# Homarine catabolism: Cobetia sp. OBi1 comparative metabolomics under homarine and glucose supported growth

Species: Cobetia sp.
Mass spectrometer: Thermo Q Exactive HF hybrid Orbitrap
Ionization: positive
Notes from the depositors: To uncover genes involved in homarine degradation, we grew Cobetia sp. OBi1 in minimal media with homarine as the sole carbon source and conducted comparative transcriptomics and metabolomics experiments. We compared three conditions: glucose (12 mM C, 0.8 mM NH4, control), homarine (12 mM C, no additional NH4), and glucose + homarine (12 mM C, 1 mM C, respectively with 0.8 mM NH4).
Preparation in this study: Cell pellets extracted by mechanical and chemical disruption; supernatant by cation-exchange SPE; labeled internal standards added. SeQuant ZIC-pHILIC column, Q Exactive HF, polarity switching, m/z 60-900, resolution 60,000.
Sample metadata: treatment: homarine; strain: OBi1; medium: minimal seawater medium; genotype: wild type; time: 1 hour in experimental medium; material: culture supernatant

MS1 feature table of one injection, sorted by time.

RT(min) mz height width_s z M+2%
1.71 135.081 3.8e4 8 - -
1.73 296.243 2.1e5 8 - -
1.73 211.133 1.7e5 14 - -
1.73 115.076 8.4e4 17 - -
1.73 308.222 6.6e4 18 - -
1.73 286.165 6.1e4 15 - -
1.73 221.118 5.9e4 17 - -
1.73 258.134 4.5e4 8 - -
1.74 105.034 2.0e5 13 - -
1.74 144.139 1.9e5 9 - -
1.74 235.076 1.7e5 7 - -
1.74 191.128 1.4e5 8 - -
1.74 240.181 1.0e5 15 - -
1.74 183.138 8.5e4 14 - -
1.74 83.086 8.1e4 7 - -
1.74 228.123 8.0e4 9 - -
1.74 192.139 7.4e4 17 - -
1.74 266.175 6.6e4 17 - -
1.74 101.097 6.4e4 6 - -
1.74 278.139 6.1e4 19 - -
1.74 274.165 6.0e4 18 - -
1.74 147.117 5.1e4 9 - -
1.74 318.170 4.9e4 20 - -
1.74 187.097 4.8e4 7 - -
1.74 235.170 3.8e4 9 - -
1.76 232.170 1.5e5 12 - -
1.76 208.191 1.4e5 6 - -
1.76 268.212 1.3e5 9 - -
1.76 208.155 1.1e5 7 - -
1.76 209.154 1.0e5 16 - -
1.76 203.107 9.6e4 18 - -
1.76 223.116 9.6e4 9 - -
1.76 193.123 9.3e4 13 - -
1.76 345.169 8.8e4 7 - -
1.76 222.149 8.4e4 18 - -
1.76 175.112 6.6e4 10 - -
1.76 290.139 5.7e4 20 - -
1.76 256.191 5.6e4 18 - -
1.76 194.998 5.5e4 125 - -
1.76 136.112 5.3e4 7 - -
1.76 271.079 4.9e4 10 - -
1.76 173.165 4.9e4 7 - -
1.76 177.128 4.4e4 14 - -
1.76 264.123 4.4e4 13 - -
1.76 310.165 4.0e4 7 - -
1.76 294.191 3.7e4 6 - -
1.78 275.143 1.3e5 7 - -
1.78 204.102 1.2e5 10 - -
1.78 289.249 1.2e5 6 - -
1.78 123.117 1.1e5 18 - -
1.78 169.123 1.1e5 14 - -
1.78 298.144 1.1e5 14 - -
1.78 209.060 1.0e5 6 - -
1.78 248.128 9.9e4 14 - -
1.78 280.155 9.8e4 20 - -
1.78 178.123 9.1e4 12 - -
1.78 272.128 8.4e4 11 - -
1.78 215.128 8.2e4 7 - -
1.78 262.144 7.6e4 18 - -
1.78 227.071 7.4e4 5 - -
1.78 264.160 7.3e4 21 - -
1.78 195.123 7.0e4 11 - -
1.78 130.123 6.8e4 6 - -
1.78 276.160 6.5e4 23 - -
1.78 449.338 6.4e4 46 - -
1.78 268.134 5.8e4 11 - -
1.78 234.149 5.8e4 17 - -
1.78 286.144 5.2e4 15 - -
1.78 177.091 5.1e4 8 - -
1.78 247.097 4.7e4 12 - -
1.78 207.102 4.7e4 7 - -
1.78 324.217 4.2e4 24 - -
1.78 274.144 4.2e4 15 - -
1.78 279.124 4.1e4 7 - -
1.78 318.191 3.6e4 6 - -
1.79 153.091 1.8e5 13 - -
1.79 260.186 1.7e5 13 - -
1.79 229.203 1.5e5 8 - -
1.79 230.085 1.4e5 7 - -
1.79 165.091 1.4e5 23 - -
1.79 155.107 1.3e5 11 - -
1.79 73.066 1.3e5 7 - -
1.79 124.112 1.1e5 7 - -
1.79 164.107 1.1e5 12 - -
1.79 240.144 1.1e5 8 - -
1.79 150.092 1.1e5 17 - -
1.79 227.164 1.0e5 12 - -
1.79 212.074 1.0e5 16 - -
1.79 169.134 1.0e5 9 - -
1.79 190.958 9.3e4 7 - -
1.79 295.134 9.3e4 13 - -
1.79 188.958 9.2e4 7 - -
1.79 89.072 8.8e4 9 - -
1.79 250.053 8.8e4 6 - -
1.79 220.134 8.5e4 32 - -
1.79 179.107 8.5e4 20 - -
1.79 151.112 8.4e4 20 - -
1.79 161.096 7.1e4 25 - -
1.79 189.091 6.9e4 22 - -
1.79 191.107 6.5e4 10 - -
1.79 172.146 6.3e4 6 - -
1.79 170.027 6.1e4 13 - -
1.79 290.233 6.1e4 8 - -
1.79 201.091 6.0e4 15 - -
1.79 241.110 5.9e4 13 - -
1.79 235.097 5.4e4 11 - -
1.79 290.175 4.9e4 18 - -
1.81 179.128 2.0e5 6 - -
1.81 218.139 1.7e5 8 - -
1.81 189.103 1.7e5 9 - -
1.81 208.134 1.6e5 23 - -
1.81 149.118 1.1e5 6 - -
1.81 197.118 1.1e5 9 - -
1.81 262.165 9.3e4 16 - -
1.81 234.113 8.0e4 25 - -
1.81 292.155 7.2e4 34 - -
1.81 260.150 7.0e4 27 - -
1.81 133.101 6.9e4 18 - -
1.81 252.160 6.3e4 27 - -
1.81 238.123 5.3e4 10 - -
1.81 267.142 5.3e4 9 - -
1.81 260.129 4.9e4 33 - -
1.81 181.015 4.9e4 121 - -
1.81 476.307 4.7e4 7 - -
1.81 252.102 4.7e4 23 - -
1.81 140.144 4.5e4 18 - -
1.81 330.170 4.5e4 7 - -
1.81 279.160 3.9e4 6 - -
1.81 113.060 3.8e4 12 - -
1.82 209.100 1.6e5 11 - -
1.82 232.155 8.3e4 13 - -
1.82 149.096 7.5e4 26 - -
1.82 226.200 6.6e4 16 - -
1.82 195.102 6.4e4 13 - -
1.82 241.162 6.3e4 13 - -
1.82 304.212 5.7e4 20 - -
1.82 250.087 5.0e4 8 - -
1.82 322.144 5.0e4 5 - -
1.82 296.186 4.5e4 18 - -
1.82 210.186 4.2e4 6 - -
1.82 304.176 3.9e4 5 - -
1.84 109.102 2.0e5 13 - -
1.84 196.118 1.2e5 5 - -
1.84 241.228 9.6e4 11 - -
1.84 122.097 8.5e4 21 - -
1.84 190.123 8.4e4 16 - -
1.84 175.076 6.8e4 10 - -
1.84 231.102 6.5e4 14 - -
1.84 312.238 6.5e4 5 - -
1.84 240.104 6.0e4 26 - -
1.84 276.181 5.3e4 21 - -
1.84 285.058 5.1e4 8 - -
1.84 708.512 4.1e4 5 - -
1.85 183.157 1.8e5 10 - -
1.85 379.332 1.8e5 8 - -
1.85 204.139 1.5e5 11 - -
1.85 117.091 1.4e5 9 - -
1.85 254.118 9.9e4 15 - -
1.85 217.191 8.8e4 11 - -
1.85 236.128 8.5e4 17 - -
1.85 196.134 7.0e4 19 - -
1.85 179.092 6.9e4 5 - -
1.85 229.069 6.7e4 10 - -
1.85 165.103 6.6e4 12 - -
1.85 208.170 6.1e4 13 - -
1.85 216.114 5.4e4 25 - -
1.85 329.280 5.0e4 5 - -
1.87 223.154 2.1e5 8 - -
1.87 242.223 1.8e5 9 - -
1.87 176.107 1.8e5 11 - -
1.87 210.092 1.7e5 13 - -
1.87 432.281 1.7e5 9 - -
1.87 210.149 1.4e5 16 - -
1.87 267.181 1.1e5 14 - -
1.87 222.113 1.0e5 19 - -
1.87 266.139 9.3e4 22 - -
1.87 218.154 8.3e4 19 - -
1.87 258.189 6.9e4 9 - -
1.87 229.191 6.2e4 10 - -
1.87 238.129 5.6e4 6 - -
1.87 276.217 5.4e4 14 - -
1.87 173.117 5.3e4 5 - -
1.87 230.118 5.3e4 11 - -
1.87 218.118 5.1e4 16 - -
1.87 311.206 5.1e4 8 - -
1.87 98.061 4.4e4 7 - -
1.88 182.139 2.1e5 6 - -
1.88 271.097 1.6e5 10 - -
1.88 136.076 1.5e5 8 - -
1.88 237.196 1.4e5 13 - -
1.88 179.064 1.2e5 10 - -
1.88 218.175 9.2e4 13 - -
1.88 238.144 6.3e4 19 - -
1.88 143.126 5.6e4 5 - -
1.88 141.984 5.3e4 16 - -
1.88 265.165 4.8e4 16 - -
1.88 227.440 4.2e4 7 - -
1.88 148.112 3.9e4 6 - -
1.88 246.113 3.6e4 9 - -
1.90 154.123 1.5e5 20 - -
1.90 316.155 1.4e5 11 - -
1.90 229.228 1.3e5 11 - -
1.90 134.090 1.3e5 11 - -
1.90 108.081 1.1e5 15 - -
1.90 195.084 9.4e4 9 - -
1.90 141.091 7.6e4 24 - -
1.90 166.159 7.0e4 5 - -
1.90 180.139 6.6e4 22 - -
1.90 159.113 5.7e4 14 - -
1.90 360.146 5.3e4 21 - -
1.90 347.243 5.3e4 10 - -
1.90 159.102 4.3e4 8 - -
1.90 254.139 3.8e4 7 - -
1.90 213.112 3.5e4 6 - -
1.91 95.086 1.5e5 38 - -
1.91 289.122 9.7e4 6 - -
1.91 236.107 6.4e4 5 - -
1.91 254.081 5.9e4 7 - -
1.91 139.112 5.6e4 17 - -
1.91 253.165 4.9e4 6 - -
1.91 536.210 4.7e4 6 - -
1.91 158.097 4.6e4 15 - -
1.93 195.066 1.1e5 6 - -
1.93 316.064 8.6e4 9 - -
1.93 202.123 7.5e4 15 - -
1.93 327.202 6.2e4 5 - -
1.93 134.097 5.7e4 8 - -
1.93 139.059 4.9e4 18 - -
1.94 218.048 1.3e5 5 - -
1.94 235.075 1.3e5 6 - -
1.94 435.089 1.3e5 5 - -
1.94 452.116 1.0e5 6 - -
1.94 137.096 8.1e4 25 - -
1.94 213.037 8.0e4 11 - -
1.94 95.050 8.0e4 35 - -
1.94 291.138 7.1e4 4 - -
1.94 227.147 6.1e4 15 - -
1.94 190.087 5.6e4 19 - -
1.94 73.040 5.5e4 24 - -
1.94 144.081 4.4e4 11 - -
1.94 286.213 4.1e4 6 - -
1.94 299.161 3.8e4 11 - -
1.94 121.065 3.6e4 5 - -
1.96 162.092 1.8e5 12 - -
1.96 188.107 1.5e5 13 - -
1.96 317.128 1.4e5 7 - -
1.96 220.097 1.0e5 8 - -
1.96 201.112 9.9e4 6 - -
1.96 298.157 8.0e4 6 - -
1.96 121.029 7.0e4 8 - -
1.96 119.086 6.1e4 36 - -
1.96 284.174 5.9e4 14 - -
1.96 216.102 5.8e4 11 - -
1.96 240.160 5.7e4 33 - -
1.96 244.173 5.3e4 10 - -
1.96 135.081 4.5e4 19 - -
1.96 221.081 3.9e4 7 - -
1.97 179.128 2.1e5 7 - -
1.97 492.110 1.7e5 10 - -
1.97 107.086 1.1e5 12 - -
1.97 506.089 9.2e4 10 - -
1.97 196.155 8.4e4 5 - -
1.97 206.118 8.1e4 20 - -
1.97 150.055 7.2e4 8 - -
1.97 520.356 7.0e4 13 - -
1.97 174.149 6.1e4 6 - -
1.97 435.016 5.6e4 7 - -
1.97 199.097 4.7e4 8 - -
1.97 279.124 4.7e4 12 - -
1.97 157.142 4.4e4 8 - -
1.97 81.071 4.3e4 13 - -
1.97 175.076 4.0e4 5 - -
1.97 278.139 3.4e4 7 - -
1.99 125.096 1.8e5 7 - -
1.99 209.139 1.4e5 6 - -
1.99 224.071 1.2e5 8 - -
1.99 260.059 1.2e5 5 - -
1.99 222.092 1.0e5 10 - -
1.99 192.160 9.9e4 8 - -
1.99 657.120 9.4e4 10 1 -
1.99 280.097 7.3e4 9 - -
1.99 456.977 5.4e4 6 - -
1.99 241.110 4.8e4 12 - -
1.99 199.144 4.8e4 14 - -
1.99 229.155 4.4e4 7 - -
1.99 562.090 4.2e4 7 - -
1.99 475.080 3.9e4 5 - -
1.99 112.087 3.6e4 8 - -
1.99 249.103 3.6e4 23 - -
1.99 167.118 3.3e4 6 - -
2.00 522.085 1.9e5 10 1 -
2.00 226.086 8.3e4 14 - -
2.00 223.977 4.5e4 18 - -
2.02 248.186 1.7e5 9 - -
2.02 151.092 1.5e5 8 - -
2.02 148.076 1.5e5 10 - -
2.02 231.048 1.0e5 10 - -
2.02 284.207 6.3e4 7 - -
2.02 493.113 5.7e4 8 - -
2.02 336.327 5.6e4 13 - -
2.02 318.116 5.4e4 7 - -
2.02 185.137 5.4e4 10 - -
2.02 241.060 4.2e4 15 - -
2.03 385.984 1.6e5 8 - -
2.03 185.118 1.2e5 14 - -
2.03 151.076 5.4e4 13 - -
2.03 85.065 4.3e4 8 - -
2.05 215.176 5.1e4 14 - -
2.05 480.074 4.4e4 8 - -
2.05 171.121 4.1e4 4 - -
2.05 144.021 4.1e4 5 - -
2.05 93.045 3.2e4 5 - -
2.06 695.136 1.6e5 6 - -
2.06 111.045 1.4e5 5 - -
2.06 177.102 6.7e4 8 - -
2.06 173.129 6.4e4 5 - -
2.06 164.107 5.5e4 14 - -
2.06 220.155 5.4e4 6 - -
2.06 225.055 5.2e4 5 - -
2.06 137.108 4.5e4 10 - -
2.06 256.264 4.2e4 10 - -
2.06 141.111 4.0e4 6 - -
2.06 209.129 3.5e4 5 - -
2.08 170.154 1.3e5 6 - -
2.08 141.102 8.5e4 6 - -
2.08 135.117 7.2e4 7 - -
2.08 185.129 4.5e4 23 - -
2.08 397.166 4.2e4 11 - -
2.08 186.197 4.1e4 10 - -
2.09 112.076 2.2e5 22 - -
2.09 226.050 1.2e5 12 - -
2.09 152.144 8.8e4 7 - -
2.09 274.213 8.6e4 7 - -
2.09 529.077 6.8e4 7 - -
2.09 439.121 4.3e4 4 - -
2.09 295.166 3.4e4 10 - -
2.11 135.102 1.4e5 8 - -
2.11 141.066 8.6e4 7 - -
2.11 343.296 7.6e4 33 - -
2.11 198.055 6.3e4 18 - -
2.11 134.072 6.0e4 8 - -
2.11 353.937 4.7e4 21 - -
2.12 152.128 1.3e5 7 - -
2.12 213.160 1.2e5 6 - -
2.12 160.133 1.1e5 8 - -
2.12 182.139 1.0e5 4 - -
2.12 302.982 9.0e4 7 - -
2.12 192.102 8.8e4 35 - -
2.12 201.160 8.1e4 7 - -
2.12 402.234 7.8e4 4 - -
2.12 174.092 7.7e4 9 - -
2.12 453.344 7.3e4 10 - -
2.12 140.144 6.4e4 7 - -
2.12 153.102 5.8e4 18 - -
2.12 67.042 5.5e4 15 - -
2.12 297.254 5.5e4 5 - -
2.12 127.021 5.5e4 4 - -
2.12 344.008 5.3e4 9 - -
2.12 274.165 5.3e4 7 - -
2.12 148.087 4.7e4 9 - -
2.12 499.188 4.7e4 5 - -
2.14 324.077 1.9e5 123 - -
2.14 133.086 1.8e5 5 - -
2.14 97.065 1.8e5 11 - -
2.14 353.124 1.8e5 10 - -
2.14 159.150 1.8e5 6 - -
2.14 364.072 1.7e5 5 - -
2.14 484.067 1.5e5 6 - -
2.14 451.426 1.5e5 5 - -
2.14 271.097 1.5e5 7 - -
2.14 89.060 1.5e5 8 - -
2.14 316.155 1.4e5 7 - -
2.14 177.113 1.3e5 6 - -
2.14 447.996 9.2e4 7 - -
2.14 86.097 8.3e4 20 - -
2.14 280.064 7.9e4 4 - -
2.14 227.435 7.0e4 7 - -
2.14 464.374 7.0e4 19 - -
2.14 97.040 6.9e4 8 - -
2.14 112.096 5.6e4 59 - -
2.14 288.290 5.5e4 17 - -
2.14 199.116 4.2e4 8 - -
2.14 322.165 3.4e4 4 - -
2.15 143.118 1.2e5 6 - -
2.15 93.041 1.1e5 274 - -
2.15 114.409 9.5e4 4 - -
2.15 302.085 9.4e4 4 - -
2.15 113.776 9.3e4 5 - -
2.15 225.091 7.0e4 5 - -
2.15 303.228 6.9e4 9 - -
2.15 157.076 6.2e4 6 - -
2.15 436.343 5.7e4 26 - -
2.15 148.112 5.5e4 18 - -
2.15 708.512 5.2e4 14 - -
2.15 149.082 4.0e4 11 - -
2.15 79.055 3.5e4 5 - -
2.17 183.150 2.1e5 7 - -
2.17 122.060 7.0e4 14 - -
2.17 118.123 4.4e4 18 - -
2.18 160.076 1.8e5 12 - -
